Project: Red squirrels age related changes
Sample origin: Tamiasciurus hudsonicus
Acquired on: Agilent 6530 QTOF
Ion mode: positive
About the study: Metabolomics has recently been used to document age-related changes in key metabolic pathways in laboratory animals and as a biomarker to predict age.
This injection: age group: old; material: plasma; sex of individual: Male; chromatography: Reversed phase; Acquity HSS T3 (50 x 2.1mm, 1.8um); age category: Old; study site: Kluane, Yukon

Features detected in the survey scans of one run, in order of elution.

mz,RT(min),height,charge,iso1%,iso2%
97.102,9.07,3.8e3,1,12,-
366.192,9.08,2.0e4,1,25,-
285.149,9.08,1.9e4,1,21,9
332.158,9.08,1.5e4,1,16,-
719.304,9.08,8.2e3,1,43,-
241.157,9.08,8.3e3,-,-,-
235.088,9.08,6.7e3,2,32,-
192.066,9.18,4.2e3,-,-,-
193.084,9.39,4.3e3,-,-,-
495.241,9.49,4.5e3,1,21,12
239.128,9.51,4.0e3,-,-,-
225.112,9.55,4.1e3,-,-,-
249.118,9.57,5.1e3,-,-,-
393.117,9.57,3.4e3,1,18,-
181.085,9.61,4.6e3,-,-,-
141.091,9.61,3.5e3,-,-,-
237.111,9.62,4.2e3,1,15,-
232.098,9.77,5.0e3,-,-,-
254.082,9.78,3.2e3,-,-,-
172.133,9.80,1.7e4,-,-,-
253.118,9.80,7.5e3,-,-,-
231.135,9.80,3.5e3,-,-,-
255.132,9.81,3.5e3,-,-,-
197.128,9.82,8.4e3,-,-,-
154.122,9.82,6.9e3,-,-,-
172.203,9.82,3.5e3,-,-,-
241.105,9.87,8.3e3,1,12,5
155.108,9.87,3.9e3,-,-,-
126.978,9.88,5.0e3,-,-,-
195.101,9.93,6.8e3,1,14,-
210.111,9.94,6.1e3,-,-,-
188.129,9.94,3.9e3,-,-,-
199.129,10.07,5.5e3,-,-,-
539.271,10.14,4.0e3,1,24,-
199.096,10.17,3.3e3,-,-,-
166.036,10.18,6.8e3,-,-,-
116.049,10.19,4.7e3,-,-,-
202.034,10.19,4.6e3,-,-,-
116.051,10.19,3.9e3,-,-,-
213.111,10.19,3.5e3,-,-,-
274.140,10.21,7.4e3,2,30,-
180.052,10.22,7.7e3,-,-,-
271.131,10.22,5.1e3,2,26,-
107.070,10.24,4.0e3,-,-,-
163.133,10.24,1.3e4,1,11,-
116.051,10.27,3.7e3,-,-,-
224.128,10.27,3.4e3,1,24,-
197.080,10.28,9.6e3,1,10,-
220.137,10.29,4.7e3,-,-,-
142.966,10.34,3.9e3,-,-,-
250.148,10.34,5.6e3,-,-,-
229.142,10.39,2.2e4,1,13,-
207.159,10.39,6.8e3,-,-,-
184.994,10.43,3.2e3,-,-,-
267.126,10.44,3.4e3,-,-,-
192.100,10.48,4.8e3,-,-,-
229.142,10.54,1.7e4,1,12,-
207.158,10.54,5.1e3,-,-,-
207.100,10.54,3.9e3,-,-,-
285.131,10.57,4.4e3,1,22,12
172.076,10.59,4.0e3,-,-,-
130.065,10.60,7.6e3,-,-,-
212.069,10.61,6.8e3,-,-,-
189.079,10.63,3.5e3,-,-,-
227.126,10.65,9.6e3,1,13,-
169.122,10.65,4.6e3,1,18,-
231.078,10.66,1.0e4,1,13,-
497.143,10.71,1.2e4,1,28,8
299.129,10.71,1.0e4,1,22,-
492.188,10.71,3.3e3,1,29,-
250.148,10.74,5.0e3,-,-,-
267.124,10.75,4.6e3,-,-,-
293.145,10.79,5.7e3,-,-,-
285.160,10.80,8.5e3,2,28,-
233.079,10.82,7.4e3,1,13,-
345.189,10.82,7.0e3,1,15,6
475.326,10.82,6.0e3,1,31,-
285.096,10.83,1.1e4,-,-,-
179.105,10.83,9.5e3,1,12,-
83.050,10.83,4.3e3,-,-,-
171.149,10.84,4.0e3,-,-,-
315.145,10.87,5.9e3,1,20,-
337.127,10.87,5.8e3,1,20,-
247.095,10.89,4.4e3,-,-,-
284.058,10.94,1.0e4,-,-,-
135.080,10.94,4.1e3,-,-,-
421.182,10.95,2.2e4,1,23,-
134.547,10.95,1.5e4,-,-,-
97.102,10.95,8.9e3,1,10,-
283.052,10.95,6.4e3,-,-,-
245.098,10.95,4.8e3,-,-,-
829.320,10.95,3.4e3,1,45,-
399.187,10.95,3.2e3,1,37,-
415.165,10.96,1.9e4,1,21,5
206.139,10.96,1.5e4,1,15,-
233.077,10.96,1.2e4,1,10,-
625.251,10.96,8.7e3,1,38,15
203.128,10.96,7.8e3,1,15,-
431.137,10.96,7.7e3,1,32,19
208.088,10.96,7.3e3,2,19,-
153.091,10.96,6.6e3,1,16,-
401.177,10.96,5.5e3,1,26,-
430.130,10.96,5.5e3,-,-,-
125.542,10.96,5.2e3,-,-,-
126.096,10.96,3.8e3,-,-,-
143.107,10.96,3.7e3,-,-,-
180.034,10.96,3.7e3,-,-,-
227.062,10.97,1.2e4,1,11,-
268.087,10.97,6.9e3,-,-,-
107.086,10.97,3.8e3,1,11,-
227.123,10.99,3.3e3,-,-,-
184.993,11.07,3.4e3,-,-,-
255.122,11.12,7.4e3,-,-,-
224.105,11.14,3.6e3,-,-,-
201.112,11.15,8.5e3,1,13,-
218.139,11.15,4.8e3,-,-,-
184.992,11.19,3.5e3,-,-,-
169.122,11.24,5.9e3,1,14,-
209.098,11.25,7.1e3,-,-,-
187.133,11.26,3.9e3,1,16,-
155.107,11.28,1.8e4,1,11,-
109.101,11.28,5.8e3,-,-,-
172.133,11.28,4.3e3,-,-,-
163.040,11.31,7.9e3,1,12,-
591.359,11.32,1.9e4,1,29,-
307.175,11.32,1.8e4,2,28,-
217.048,11.32,1.7e4,1,11,-
315.686,11.32,8.5e3,2,37,-
296.184,11.32,7.3e3,2,22,-
315.158,11.32,6.1e3,-,-,-
302.197,11.39,4.5e3,-,-,-
229.141,11.51,7.5e3,1,12,-
197.115,11.58,1.6e4,1,13,-
157.122,11.58,1.2e4,1,13,-
139.112,11.58,1.1e4,1,11,-
389.215,11.59,1.1e4,1,20,-
384.260,11.59,8.4e3,1,20,5
209.117,11.59,6.1e3,1,20,-
267.122,11.60,7.0e3,-,-,-
367.233,11.60,5.4e3,1,18,-
577.226,11.66,1.2e4,1,33,9
555.245,11.66,1.0e4,1,31,9
315.196,11.66,4.1e3,1,24,-
374.255,11.67,7.8e3,1,23,-
149.003,11.68,3.2e3,-,-,-
369.154,11.71,7.8e3,1,27,-
311.150,11.71,4.4e3,1,19,-
209.118,11.72,5.6e3,-,-,-
267.122,11.73,1.7e4,-,-,-
211.096,11.74,5.0e3,1,16,-
227.128,11.75,3.6e3,-,-,-
184.994,11.77,3.8e3,-,-,-
652.412,11.80,1.5e4,1,32,9
337.172,11.80,5.8e3,-,-,-
326.710,11.80,5.3e3,2,38,-
329.188,11.80,2.1e4,2,36,-
337.700,11.80,1.5e4,2,37,-
318.197,11.80,1.2e4,2,38,-
635.385,11.80,1.1e4,1,31,10
371.166,11.80,3.8e3,2,31,-
584.545,11.85,5.6e3,-,-,-
190.086,11.86,6.2e3,-,-,-
213.066,11.86,6.2e3,1,12,-
584.294,11.86,4.9e3,2,84,-
212.070,11.86,3.4e3,-,-,-
191.085,11.87,8.7e3,1,14,-
183.099,11.93,4.7e3,1,16,-
369.153,11.95,5.9e3,1,18,-
361.142,12.05,5.9e3,-,-,-
267.128,12.05,5.8e3,-,-,-
408.166,12.08,3.6e3,1,35,-
413.122,12.09,5.4e3,1,25,-
345.189,12.10,8.2e3,1,22,-
340.234,12.10,3.5e3,-,-,-
188.071,12.16,6.0e3,-,-,-
351.201,12.24,1.9e4,2,33,-
359.713,12.24,1.8e4,2,36,-
701.393,12.24,1.3e4,1,36,10
340.210,12.24,1.3e4,2,34,-
696.438,12.24,8.0e3,1,44,-
348.723,12.24,6.0e3,2,40,-
679.412,12.24,5.9e3,1,40,9
359.183,12.25,5.0e3,-,-,-
433.241,12.25,1.9e4,1,21,5
428.286,12.25,1.4e4,1,25,7
411.259,12.25,8.2e3,1,22,-
253.142,12.27,5.2e3,1,21,-
429.287,12.27,3.3e3,1,27,-
151.076,12.29,8.0e3,1,15,-
209.117,12.30,1.2e4,1,12,-
551.247,12.30,4.6e3,1,34,10
317.211,12.30,3.9e3,-,-,-
249.111,12.31,1.8e4,1,16,-
227.129,12.31,5.6e3,-,-,-
183.103,12.33,4.1e3,-,-,-
223.095,12.34,1.2e4,-,-,-
251.154,12.35,4.6e3,-,-,-
183.101,12.35,4.2e3,-,-,-
216.159,12.44,4.3e3,1,21,-
238.142,12.45,7.1e3,-,-,-
198.149,12.45,5.1e3,-,-,-
319.117,12.45,4.6e3,1,19,-
155.107,12.46,1.4e4,1,11,-
188.163,12.46,3.7e3,1,10,-
173.117,12.46,3.7e3,1,22,-
135.117,12.63,4.4e3,-,-,-
193.064,12.63,3.8e3,2,25,-
381.727,12.64,1.8e4,2,41,-
369.154,12.64,1.4e4,1,19,-
745.419,12.64,6.1e3,1,43,11
370.736,12.64,6.0e3,2,36,-
740.463,12.64,4.1e3,1,36,14
379.250,12.64,3.4e3,2,46,-
391.230,12.64,3.2e3,-,-,-
373.214,12.65,1.4e4,2,40,-
362.224,12.65,1.2e4,2,43,-
381.197,12.65,4.2e3,-,-,-
200.164,12.73,5.6e3,-,-,-
254.173,12.74,4.6e3,1,22,-
389.215,12.80,1.3e4,1,21,-
384.260,12.80,9.6e3,1,23,-
369.154,12.80,4.6e3,1,20,-
327.202,12.81,4.5e3,1,22,-
472.313,12.83,2.2e4,1,25,4
455.286,12.83,1.3e4,1,25,6
175.112,12.86,7.4e3,1,17,-
535.252,12.88,4.2e3,1,29,-
253.142,12.90,3.6e3,-,-,-
157.122,13.00,4.4e3,1,17,-
406.219,13.01,2.1e4,2,33,-
403.740,13.01,1.5e4,2,38,-
395.227,13.01,1.0e4,2,44,-
392.749,13.01,5.3e3,2,47,-
184.992,13.01,4.4e3,-,-,-
139.111,13.01,4.1e3,-,-,-
197.116,13.01,3.7e3,1,16,-
403.209,13.01,3.4e3,-,-,-
384.236,13.02,1.1e4,2,34,-
143.963,13.05,5.0e3,-,-,-
166.086,13.09,3.7e3,-,-,-
253.177,13.12,5.1e3,1,19,-
535.253,13.13,6.8e3,1,32,-
283.205,13.13,6.0e3,1,23,-
477.250,13.13,5.4e3,1,27,11
459.239,13.13,3.5e3,1,33,13
207.136,13.17,5.5e3,1,17,-
355.143,13.17,3.5e3,-,-,-
185.117,13.19,1.5e4,1,12,-
409.184,13.19,1.4e4,1,19,8
193.158,13.19,6.1e3,-,-,-
314.233,13.20,1.4e4,-,-,-
199.133,13.20,4.4e3,-,-,-
203.128,13.20,3.3e3,-,-,-
435.255,13.24,3.7e3,1,21,-
499.312,13.34,1.6e4,1,25,-
166.087,13.34,6.5e3,-,-,-
406.249,13.35,7.9e3,2,35,-
428.733,13.35,6.5e3,-,-,-
414.762,13.35,4.0e3,2,43,-
425.753,13.36,1.2e4,2,41,-
417.240,13.36,7.1e3,2,35,-
371.228,13.39,7.0e3,1,17,-
399.164,13.40,8.2e3,1,26,-
428.284,13.40,1.6e4,1,27,-
433.242,13.41,2.0e4,1,20,5
422.129,13.46,5.1e3,2,55,-
341.159,13.46,3.3e3,-,-,-
97.969,13.47,5.1e3,-,-,-
190.126,13.48,1.3e4,1,12,6
226.106,13.50,6.7e3,-,-,-
361.202,13.60,4.6e3,1,30,-
253.142,13.61,4.9e3,-,-,-
308.222,13.62,1.4e4,1,24,-
450.244,13.68,8.5e3,2,51,-
447.767,13.68,7.5e3,2,56,-
428.262,13.68,5.1e3,2,48,-
439.254,13.68,4.2e3,2,46,-
537.268,13.70,3.7e3,1,28,-
236.071,13.70,1.1e4,-,-,-
214.089,13.70,8.0e3,-,-,-
223.132,13.70,4.6e3,-,-,-
136.043,13.72,7.4e3,-,-,-
189.023,13.73,7.1e3,-,-,-
253.067,13.73,4.6e3,1,20,-
230.050,13.74,2.1e4,1,14,-
151.076,13.74,1.8e4,1,11,-
246.022,13.74,1.8e4,1,18,-
339.092,13.74,1.7e4,1,21,-
380.118,13.74,1.5e4,1,25,5
277.042,13.74,1.3e4,1,24,-
190.563,13.74,1.0e4,2,29,-
97.990,13.74,1.0e4,-,-,-
422.129,13.74,8.2e3,2,47,-
357.131,13.74,7.3e3,1,24,-
287.049,13.74,6.3e3,1,23,77
139.019,13.74,5.8e3,-,-,-
489.161,13.74,4.5e3,1,38,-
355.063,13.74,4.2e3,1,27,-
395.086,13.74,3.8e3,-,-,-
354.056,13.74,3.5e3,-,-,-
386.084,13.74,3.4e3,1,39,-
235.028,13.75,8.1e3,-,-,-
276.054,13.75,7.1e3,-,-,-
396.089,13.75,5.9e3,1,30,-
245.084,13.75,5.0e3,2,22,-
209.116,13.75,9.8e3,-,-,-
281.138,13.75,5.0e3,1,21,-
479.283,13.76,5.5e3,1,31,-
474.328,13.76,3.5e3,1,34,-
375.214,13.76,3.4e3,-,-,-
187.132,13.77,4.8e3,-,-,-
180.102,13.77,4.5e3,-,-,-
211.131,13.79,4.8e3,-,-,-
135.116,13.79,3.3e3,-,-,-
543.339,13.80,1.7e4,1,28,7
294.156,13.80,4.6e3,2,34,-
291.149,13.80,3.5e3,-,-,-
351.145,13.80,3.2e3,1,22,-
411.200,13.81,4.2e3,-,-,-
116.051,13.81,4.1e3,-,-,-
196.113,13.82,6.5e3,-,-,-
172.116,13.83,1.2e4,-,-,-
203.128,13.92,7.7e3,1,15,-
185.117,13.93,1.7e4,1,10,-
472.312,13.94,2.1e4,1,27,-
415.255,13.94,9.4e3,-,-,-
450.274,13.97,3.6e3,2,47,-
472.758,13.97,3.5e3,-,-,-
461.265,13.97,3.5e3,2,37,-
469.780,13.98,5.3e3,2,52,-
450.278,13.98,3.6e3,2,47,-
158.008,14.06,3.4e3,-,-,-
297.180,14.11,4.1e3,-,-,-
243.170,14.11,4.0e3,-,-,-
459.239,14.13,4.9e3,1,31,-
283.206,14.14,5.9e3,1,21,-
517.242,14.14,5.3e3,1,32,-
441.226,14.15,3.5e3,-,-,-
351.217,14.15,3.4e3,1,27,-
373.200,14.17,4.4e3,-,-,-
587.365,14.21,1.6e4,1,35,10
316.169,14.21,1.0e4,2,29,-
313.689,14.21,4.3e3,-,-,-
313.161,14.21,3.5e3,-,-,-
523.309,14.21,6.1e3,1,31,-
305.178,14.21,4.1e3,2,35,-
518.354,14.22,4.9e3,1,26,-
494.270,14.25,4.3e3,2,56,-
184.990,14.26,5.1e3,-,-,-
491.791,14.26,4.0e3,2,61,-
422.130,14.29,6.5e3,2,51,-
383.170,14.31,5.4e3,1,22,-
209.117,14.34,3.8e3,-,-,-
241.142,14.35,8.4e3,1,15,-
183.138,14.35,3.5e3,-,-,-
237.111,14.36,9.5e3,1,15,-
223.131,14.36,8.9e3,1,20,-
252.157,14.36,1.1e4,1,22,-
230.175,14.37,7.1e3,-,-,-
184.989,14.37,4.7e3,-,-,-
248.168,14.38,1.0e4,-,-,-
212.164,14.38,6.2e3,-,-,-
459.280,14.40,1.2e4,1,22,-
163.112,14.46,1.3e4,1,14,-
143.960,14.49,5.4e3,-,-,-
422.129,14.51,4.5e3,2,44,-
516.286,14.51,3.2e3,2,45,-
631.388,14.56,1.2e4,1,34,10
327.191,14.56,7.9e3,2,38,-
324.710,14.56,3.5e3,-,-,-
648.417,14.57,2.2e4,1,35,9
338.182,14.57,1.5e4,2,35,-
631.391,14.57,1.2e4,1,33,10
335.703,14.57,9.7e3,2,36,-
335.175,14.57,4.5e3,-,-,-
567.336,14.63,6.0e3,-,-,-
562.380,14.63,5.2e3,1,36,-
545.354,14.63,3.3e3,1,29,-
268.189,14.66,2.0e4,1,17,-
236.163,14.66,1.3e4,-,-,-
253.142,14.68,6.9e3,-,-,-
422.130,14.68,4.6e3,2,50,-
126.977,14.69,7.8e3,-,-,-
315.195,14.69,4.7e3,-,-,-
223.133,14.69,4.5e3,-,-,-
475.197,14.70,3.5e3,1,27,-
263.127,14.71,7.6e3,1,15,-
241.144,14.71,5.2e3,-,-,-
143.961,14.71,5.8e3,-,-,-
261.112,14.72,1.1e4,1,17,-
358.260,14.78,6.8e3,1,25,-
503.307,14.80,1.3e4,1,26,6
149.019,14.81,5.2e3,-,-,-
115.112,14.81,3.2e3,1,11,-
245.080,14.82,7.7e3,1,27,-
191.164,14.82,5.2e3,-,-,-
373.200,14.83,3.9e3,-,-,-
59.050,14.84,3.6e3,-,-,-
238.178,14.86,1.7e4,1,17,-
535.252,14.86,3.2e3,1,40,-
